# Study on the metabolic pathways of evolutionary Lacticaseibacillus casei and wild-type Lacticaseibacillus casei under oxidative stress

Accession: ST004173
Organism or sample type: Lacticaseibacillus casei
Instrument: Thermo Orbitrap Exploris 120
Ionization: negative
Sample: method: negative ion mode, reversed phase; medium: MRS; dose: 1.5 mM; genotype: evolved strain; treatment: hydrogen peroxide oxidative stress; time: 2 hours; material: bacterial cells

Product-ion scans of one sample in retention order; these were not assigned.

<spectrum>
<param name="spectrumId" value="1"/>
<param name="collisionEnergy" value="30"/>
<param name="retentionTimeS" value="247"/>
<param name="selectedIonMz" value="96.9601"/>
<Mz>78.9590 96.9603</Mz>
<y>96.8 100.0</y>
</spectrum>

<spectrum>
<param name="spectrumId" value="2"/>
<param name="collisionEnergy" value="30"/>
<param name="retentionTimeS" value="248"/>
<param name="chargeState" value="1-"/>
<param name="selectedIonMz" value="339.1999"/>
<Mz>55.0286 146.9371 157.0016 339.1998</Mz>
<y>1.9 1.6 2.0 100.0</y>
</spectrum>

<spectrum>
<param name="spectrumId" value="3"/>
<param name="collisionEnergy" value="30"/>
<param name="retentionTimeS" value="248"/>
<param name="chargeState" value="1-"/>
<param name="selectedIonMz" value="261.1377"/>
<Mz>59.0141 100.0038 102.9337 146.9243 223.8400 240.1911</Mz>
<y>45.3 55.3 60.8 42.5 100.0 26.1</y>
</spectrum>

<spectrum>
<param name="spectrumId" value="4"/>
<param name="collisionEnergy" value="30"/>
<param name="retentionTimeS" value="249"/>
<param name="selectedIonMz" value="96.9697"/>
<Mz>78.9591 89.0457 96.9697</Mz>
<y>92.8 2.0 100.0</y>
</spectrum>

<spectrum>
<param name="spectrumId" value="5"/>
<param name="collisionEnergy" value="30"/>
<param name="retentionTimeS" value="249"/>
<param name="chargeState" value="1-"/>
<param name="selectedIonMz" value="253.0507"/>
<Mz>252.9811 252.9950 253.0505 253.1055 253.1199</Mz>
<y>0.7 0.6 100.0 0.7 0.7</y>
</spectrum>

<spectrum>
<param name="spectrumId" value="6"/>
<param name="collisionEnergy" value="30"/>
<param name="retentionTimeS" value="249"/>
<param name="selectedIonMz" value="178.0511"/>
<Mz>59.0139 71.0139 89.0246 116.0506 141.8682 178.0511</Mz>
<y>4.4 3.2 3.4 100.0 3.2 2.6</y>
</spectrum>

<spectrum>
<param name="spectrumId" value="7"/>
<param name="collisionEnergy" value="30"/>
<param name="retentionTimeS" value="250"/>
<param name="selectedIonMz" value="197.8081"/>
<Mz>160.8423 162.8392 197.8081</Mz>
<y>25.0 68.6 100.0</y>
</spectrum>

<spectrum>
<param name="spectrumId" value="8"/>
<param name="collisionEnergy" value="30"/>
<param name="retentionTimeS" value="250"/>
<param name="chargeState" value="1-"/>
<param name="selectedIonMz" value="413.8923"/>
<Mz>160.8422</Mz>
<y>100.0</y>
</spectrum>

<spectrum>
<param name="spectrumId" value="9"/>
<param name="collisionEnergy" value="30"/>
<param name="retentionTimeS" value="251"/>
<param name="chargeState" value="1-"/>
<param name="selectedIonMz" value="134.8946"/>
<Mz>63.9392 88.9336 92.0255 134.8946</Mz>
<y>0.9 1.1 1.2 100.0</y>
</spectrum>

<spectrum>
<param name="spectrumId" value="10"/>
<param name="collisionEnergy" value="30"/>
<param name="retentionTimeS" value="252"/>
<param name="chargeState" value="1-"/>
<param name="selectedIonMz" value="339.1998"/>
<Mz>79.0977 94.9713 146.9378 151.9604 167.9937 215.0538 339.1997</Mz>
<y>0.9 0.8 1.0 0.8 0.8 0.9 100.0</y>
</spectrum>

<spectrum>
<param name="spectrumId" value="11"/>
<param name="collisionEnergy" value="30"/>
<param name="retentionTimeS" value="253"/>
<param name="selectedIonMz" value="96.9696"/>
<Mz>51.9027 78.9591 96.9698</Mz>
<y>1.8 88.1 100.0</y>
</spectrum>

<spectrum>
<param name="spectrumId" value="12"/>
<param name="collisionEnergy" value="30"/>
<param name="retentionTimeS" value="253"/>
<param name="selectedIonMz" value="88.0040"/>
<Mz>41.0034 41.9985 43.0189 44.0143 88.0041</Mz>
<y>7.8 6.6 73.1 11.6 100.0</y>
</spectrum>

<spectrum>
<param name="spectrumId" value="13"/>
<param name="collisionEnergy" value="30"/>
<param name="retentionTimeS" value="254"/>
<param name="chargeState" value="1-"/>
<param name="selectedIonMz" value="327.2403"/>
<Mz>131.0827 156.0783 173.1045 181.9067 241.2289 283.1909 285.2184 291.1950 310.2152 327.2381</Mz>
<y>37.1 9.4 74.5 5.3 15.9 11.3 100.0 5.9 5.7 69.0</y>
</spectrum>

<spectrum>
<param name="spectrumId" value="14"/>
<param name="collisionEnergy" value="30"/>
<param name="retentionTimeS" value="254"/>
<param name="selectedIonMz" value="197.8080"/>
<Mz>160.8422 162.8392 197.8080</Mz>
<y>28.2 74.7 100.0</y>
</spectrum>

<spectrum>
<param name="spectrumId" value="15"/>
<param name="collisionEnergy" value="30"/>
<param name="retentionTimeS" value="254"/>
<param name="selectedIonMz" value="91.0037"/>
<Mz>44.9982</Mz>
<y>100.0</y>
</spectrum>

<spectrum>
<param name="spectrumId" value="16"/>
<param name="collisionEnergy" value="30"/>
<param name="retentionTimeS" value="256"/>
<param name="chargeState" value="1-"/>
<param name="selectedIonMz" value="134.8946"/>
<Mz>49.9535 112.1439 134.8947</Mz>
<y>0.6 0.7 100.0</y>
</spectrum>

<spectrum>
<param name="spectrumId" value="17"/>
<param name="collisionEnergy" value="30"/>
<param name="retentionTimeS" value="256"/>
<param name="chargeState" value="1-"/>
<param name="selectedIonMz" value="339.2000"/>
<Mz>146.9380 288.9004 339.1994</Mz>
<y>0.5 0.6 100.0</y>
</spectrum>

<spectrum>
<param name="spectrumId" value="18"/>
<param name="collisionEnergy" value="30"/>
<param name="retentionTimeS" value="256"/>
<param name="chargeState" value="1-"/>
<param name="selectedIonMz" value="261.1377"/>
<Mz>59.0137 81.8875 102.9338 146.9235 222.8440 223.8402</Mz>
<y>38.1 28.0 38.5 52.7 38.7 100.0</y>
</spectrum>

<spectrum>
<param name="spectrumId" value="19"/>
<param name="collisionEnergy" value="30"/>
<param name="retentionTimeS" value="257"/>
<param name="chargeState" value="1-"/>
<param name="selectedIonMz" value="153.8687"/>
<Mz>77.0788 80.9298 112.0402 153.8686</Mz>
<y>1.3 1.3 3.0 100.0</y>
</spectrum>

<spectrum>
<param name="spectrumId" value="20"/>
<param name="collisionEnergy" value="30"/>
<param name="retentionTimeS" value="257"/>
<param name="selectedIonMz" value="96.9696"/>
<Mz>78.9590 96.9697</Mz>
<y>90.4 100.0</y>
</spectrum>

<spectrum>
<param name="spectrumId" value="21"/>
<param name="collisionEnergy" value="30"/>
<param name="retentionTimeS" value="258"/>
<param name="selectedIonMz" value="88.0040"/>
<Mz>41.0034 41.9986 43.0189 44.0142 88.0042</Mz>
<y>7.7 7.9 51.5 13.0 100.0</y>
</spectrum>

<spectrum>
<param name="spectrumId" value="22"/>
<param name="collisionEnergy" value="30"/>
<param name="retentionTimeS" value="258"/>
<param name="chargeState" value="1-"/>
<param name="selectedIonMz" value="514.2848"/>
<Mz>57.1436 295.3137 503.0653 514.2845</Mz>
<y>4.4 0.7 0.9 100.0</y>
</spectrum>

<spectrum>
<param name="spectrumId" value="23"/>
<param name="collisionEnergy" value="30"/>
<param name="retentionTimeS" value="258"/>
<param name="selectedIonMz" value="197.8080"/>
<Mz>160.8422 162.8392 197.8080</Mz>
<y>27.0 70.8 100.0</y>
</spectrum>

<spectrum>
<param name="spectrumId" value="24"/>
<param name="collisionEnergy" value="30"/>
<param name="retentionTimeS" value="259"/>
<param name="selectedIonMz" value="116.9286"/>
<Mz>71.0503 73.0295 99.0089 99.9258 116.9286</Mz>
<y>0.7 8.5 1.0 2.1 100.0</y>
</spectrum>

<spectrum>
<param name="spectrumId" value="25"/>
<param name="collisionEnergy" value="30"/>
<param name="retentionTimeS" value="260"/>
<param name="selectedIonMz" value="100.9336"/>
<Mz>55.0190 57.0345 59.0138 73.0294 100.9336</Mz>
<y>1.3 2.5 3.2 9.8 100.0</y>
</spectrum>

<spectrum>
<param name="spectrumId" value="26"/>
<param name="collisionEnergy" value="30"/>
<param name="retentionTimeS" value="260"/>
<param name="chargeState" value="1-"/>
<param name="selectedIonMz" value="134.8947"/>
<Mz>92.0254 99.9256 134.8946</Mz>
<y>0.5 0.8 100.0</y>
</spectrum>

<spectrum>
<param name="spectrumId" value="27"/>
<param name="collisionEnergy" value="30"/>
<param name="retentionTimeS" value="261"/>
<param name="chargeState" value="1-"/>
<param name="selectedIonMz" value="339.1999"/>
<Mz>339.1993 339.3082</Mz>
<y>100.0 0.7</y>
</spectrum>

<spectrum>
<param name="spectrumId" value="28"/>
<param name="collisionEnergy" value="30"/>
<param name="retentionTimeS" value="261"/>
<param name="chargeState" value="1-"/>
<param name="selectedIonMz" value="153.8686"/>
<Mz>48.0343 95.9071 109.0294 112.0404 153.8686</Mz>
<y>1.0 1.0 1.4 1.7 100.0</y>
</spectrum>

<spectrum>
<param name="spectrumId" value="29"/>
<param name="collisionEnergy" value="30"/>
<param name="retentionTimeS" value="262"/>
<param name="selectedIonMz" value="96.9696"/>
<Mz>78.9591 96.9698</Mz>
<y>100.0 98.5</y>
</spectrum>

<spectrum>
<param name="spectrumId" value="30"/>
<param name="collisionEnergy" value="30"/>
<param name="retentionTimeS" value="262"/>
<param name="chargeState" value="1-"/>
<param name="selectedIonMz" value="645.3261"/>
<Mz>74.9893 78.9591 96.9701 152.9959 171.0063 255.2334 553.2784 571.2910 645.3259</Mz>
<y>1.7 18.7 2.3 32.7 84.8 2.1 23.6 2.0 100.0</y>
</spectrum>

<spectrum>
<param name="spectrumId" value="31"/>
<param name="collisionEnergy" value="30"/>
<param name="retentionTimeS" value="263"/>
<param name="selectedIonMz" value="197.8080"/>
<Mz>160.8422 162.8392 197.8080</Mz>
<y>27.0 72.3 100.0</y>
</spectrum>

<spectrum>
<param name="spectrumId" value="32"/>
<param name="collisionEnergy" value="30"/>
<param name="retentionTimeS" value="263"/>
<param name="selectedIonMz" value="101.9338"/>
<Mz>50.9537 55.0188 58.0298 73.0294 74.0248 74.0329 83.9307 101.9338</Mz>
<y>1.5 2.0 4.9 5.2 4.1 3.0 2.8 100.0</y>
</spectrum>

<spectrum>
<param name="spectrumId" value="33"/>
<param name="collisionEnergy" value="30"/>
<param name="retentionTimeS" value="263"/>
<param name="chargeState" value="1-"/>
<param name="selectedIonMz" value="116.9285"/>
<Mz>73.0294 99.0086 99.9257 116.9285</Mz>
<y>4.8 0.6 1.7 100.0</y>
</spectrum>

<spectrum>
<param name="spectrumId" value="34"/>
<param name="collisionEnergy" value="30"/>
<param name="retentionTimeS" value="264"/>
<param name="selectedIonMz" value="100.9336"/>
<Mz>55.0190 57.0345 59.0138 73.0295 100.9336</Mz>
<y>0.7 1.3 1.8 5.8 100.0</y>
</spectrum>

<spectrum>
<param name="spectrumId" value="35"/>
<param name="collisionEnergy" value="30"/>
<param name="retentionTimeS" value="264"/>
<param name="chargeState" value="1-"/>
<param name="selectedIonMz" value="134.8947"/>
<Mz>99.9257 134.8946</Mz>
<y>0.6 100.0</y>
</spectrum>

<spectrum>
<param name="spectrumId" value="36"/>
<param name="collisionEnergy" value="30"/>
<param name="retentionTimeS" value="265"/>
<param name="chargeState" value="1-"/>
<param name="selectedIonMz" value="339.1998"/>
<Mz>339.1993 339.3065</Mz>
<y>100.0 0.6</y>
</spectrum>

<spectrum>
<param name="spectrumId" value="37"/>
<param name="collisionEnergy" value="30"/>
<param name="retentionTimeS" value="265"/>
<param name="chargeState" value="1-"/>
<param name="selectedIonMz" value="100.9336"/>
<Mz>44.9982 57.0344 59.0139 78.0351</Mz>
<y>23.9 100.0 66.8 20.3</y>
</spectrum>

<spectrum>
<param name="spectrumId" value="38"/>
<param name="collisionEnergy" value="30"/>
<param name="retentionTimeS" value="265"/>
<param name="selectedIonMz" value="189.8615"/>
<Mz>61.9883 101.9521 111.0089 143.8684 189.8627</Mz>
<y>71.0 12.3 10.0 100.0 9.6</y>
</spectrum>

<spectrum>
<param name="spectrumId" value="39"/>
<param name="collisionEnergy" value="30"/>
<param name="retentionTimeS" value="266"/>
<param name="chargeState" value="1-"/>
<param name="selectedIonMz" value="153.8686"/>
<Mz>112.0403 153.8686</Mz>
<y>1.5 100.0</y>
</spectrum>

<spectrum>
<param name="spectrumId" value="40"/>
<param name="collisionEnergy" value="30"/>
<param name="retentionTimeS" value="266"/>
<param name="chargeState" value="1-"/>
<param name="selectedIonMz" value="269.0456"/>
<Mz>268.9685 269.0452 269.1053 269.1212</Mz>
<y>0.7 100.0 0.7 0.7</y>
</spectrum>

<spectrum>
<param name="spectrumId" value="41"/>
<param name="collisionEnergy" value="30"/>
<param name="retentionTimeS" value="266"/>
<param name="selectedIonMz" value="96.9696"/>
<Mz>44.0667 69.0346 78.9590 96.9697</Mz>
<y>1.9 2.0 88.9 100.0</y>
</spectrum>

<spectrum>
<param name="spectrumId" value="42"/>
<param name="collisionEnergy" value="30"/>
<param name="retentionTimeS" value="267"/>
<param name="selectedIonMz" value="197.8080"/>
<Mz>160.8422 162.8392 197.8080</Mz>
<y>26.9 70.1 100.0</y>
</spectrum>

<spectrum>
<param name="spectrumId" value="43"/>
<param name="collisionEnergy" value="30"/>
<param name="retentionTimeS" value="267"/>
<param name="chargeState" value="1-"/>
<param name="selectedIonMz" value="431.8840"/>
<Mz>160.8421 162.8392</Mz>
<y>4.4 100.0</y>
</spectrum>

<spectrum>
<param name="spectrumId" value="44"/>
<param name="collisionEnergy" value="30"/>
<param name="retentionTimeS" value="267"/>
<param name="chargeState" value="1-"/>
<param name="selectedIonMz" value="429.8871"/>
<Mz>160.8422</Mz>
<y>100.0</y>
</spectrum>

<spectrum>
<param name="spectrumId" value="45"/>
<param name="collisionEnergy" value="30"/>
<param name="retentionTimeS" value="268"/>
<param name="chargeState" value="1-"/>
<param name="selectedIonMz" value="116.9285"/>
<Mz>73.0295 99.9257 116.9285</Mz>
<y>3.0 1.8 100.0</y>
</spectrum>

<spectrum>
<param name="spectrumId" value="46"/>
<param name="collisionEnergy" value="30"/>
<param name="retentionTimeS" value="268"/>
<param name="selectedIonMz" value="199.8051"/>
<Mz>125.8733 155.1442 156.1027 162.8392 164.8362 199.8050</Mz>
<y>2.0 1.3 1.6 53.7 50.4 100.0</y>
</spectrum>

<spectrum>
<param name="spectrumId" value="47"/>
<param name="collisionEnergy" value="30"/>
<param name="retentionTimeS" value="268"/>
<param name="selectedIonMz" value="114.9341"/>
<Mz>41.9985 53.9248 59.0138 71.0139 71.0503 97.9314 99.9265 114.9341</Mz>
<y>1.5 0.7 1.0 2.0 1.2 2.3 0.6 100.0</y>
</spectrum>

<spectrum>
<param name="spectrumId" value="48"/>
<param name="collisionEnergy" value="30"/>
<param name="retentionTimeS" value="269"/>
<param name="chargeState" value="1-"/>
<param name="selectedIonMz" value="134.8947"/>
<Mz>134.0474 134.8658 134.8946 134.9158 134.9215 135.0313</Mz>
<y>1.4 5.5 100.0 0.6 0.7 1.5</y>
</spectrum>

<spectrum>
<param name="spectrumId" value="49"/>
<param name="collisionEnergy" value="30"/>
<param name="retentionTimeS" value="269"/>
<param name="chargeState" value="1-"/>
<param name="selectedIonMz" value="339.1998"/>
<Mz>339.1994 339.3077</Mz>
<y>100.0 0.6</y>
</spectrum>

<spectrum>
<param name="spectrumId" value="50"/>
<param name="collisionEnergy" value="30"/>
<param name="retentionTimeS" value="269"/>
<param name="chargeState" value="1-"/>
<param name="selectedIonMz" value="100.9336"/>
<Mz>57.0345 59.0137 73.0295 100.9335</Mz>
<y>0.8 0.8 2.8 100.0</y>
</spectrum>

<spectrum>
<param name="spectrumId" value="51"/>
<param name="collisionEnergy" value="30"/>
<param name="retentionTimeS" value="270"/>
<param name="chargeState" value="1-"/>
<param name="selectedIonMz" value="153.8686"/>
<Mz>110.0627 112.0399 153.8686</Mz>
<y>1.1 1.3 100.0</y>
</spectrum>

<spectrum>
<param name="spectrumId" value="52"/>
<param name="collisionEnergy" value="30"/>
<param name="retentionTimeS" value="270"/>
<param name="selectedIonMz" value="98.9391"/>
<Mz>55.0190 71.0137 98.9391</Mz>
<y>14.0 6.2 100.0</y>
</spectrum>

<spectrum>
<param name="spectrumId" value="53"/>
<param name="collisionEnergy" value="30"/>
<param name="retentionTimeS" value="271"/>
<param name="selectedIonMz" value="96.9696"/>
<Mz>78.9590 96.9697</Mz>
<y>91.8 100.0</y>
</spectrum>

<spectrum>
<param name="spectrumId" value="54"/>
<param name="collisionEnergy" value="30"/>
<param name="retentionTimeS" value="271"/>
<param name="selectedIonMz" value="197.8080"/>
<Mz>160.8421 162.8391 197.8079</Mz>
<y>28.1 71.2 100.0</y>
</spectrum>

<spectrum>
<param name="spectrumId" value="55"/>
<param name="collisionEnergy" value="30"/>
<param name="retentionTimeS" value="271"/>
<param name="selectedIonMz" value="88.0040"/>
<Mz>41.9984 43.0189 44.0141 59.0138 88.0041</Mz>
<y>6.1 57.6 12.6 6.6 100.0</y>
</spectrum>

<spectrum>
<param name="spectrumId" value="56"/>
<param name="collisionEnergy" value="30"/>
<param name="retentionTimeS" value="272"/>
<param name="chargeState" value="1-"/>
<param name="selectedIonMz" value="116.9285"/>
<Mz>73.0294 99.9258 116.9285</Mz>
<y>1.9 1.9 100.0</y>
</spectrum>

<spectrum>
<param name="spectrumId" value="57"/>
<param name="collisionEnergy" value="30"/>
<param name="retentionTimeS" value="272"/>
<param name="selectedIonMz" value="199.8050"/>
<Mz>155.1443 162.8392 164.8362 199.8050</Mz>
<y>1.6 58.3 48.6 100.0</y>
</spectrum>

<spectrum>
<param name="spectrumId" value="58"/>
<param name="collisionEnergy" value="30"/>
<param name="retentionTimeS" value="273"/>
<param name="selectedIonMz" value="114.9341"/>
<Mz>59.0138 71.0138 71.0503 97.9314 99.9260 114.9341</Mz>
<y>0.8 1.7 0.7 2.1 1.1 100.0</y>
</spectrum>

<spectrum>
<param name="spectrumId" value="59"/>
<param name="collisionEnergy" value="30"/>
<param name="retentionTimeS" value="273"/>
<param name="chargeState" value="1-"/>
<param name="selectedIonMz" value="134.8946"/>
<Mz>134.0472 134.8658 134.8946 134.9218 135.0315</Mz>
<y>1.5 5.4 100.0 0.7 1.3</y>
</spectrum>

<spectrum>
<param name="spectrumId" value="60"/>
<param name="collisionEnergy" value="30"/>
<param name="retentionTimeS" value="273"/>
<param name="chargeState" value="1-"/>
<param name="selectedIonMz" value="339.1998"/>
<Mz>339.1994 339.3075</Mz>
<y>100.0 0.6</y>
</spectrum>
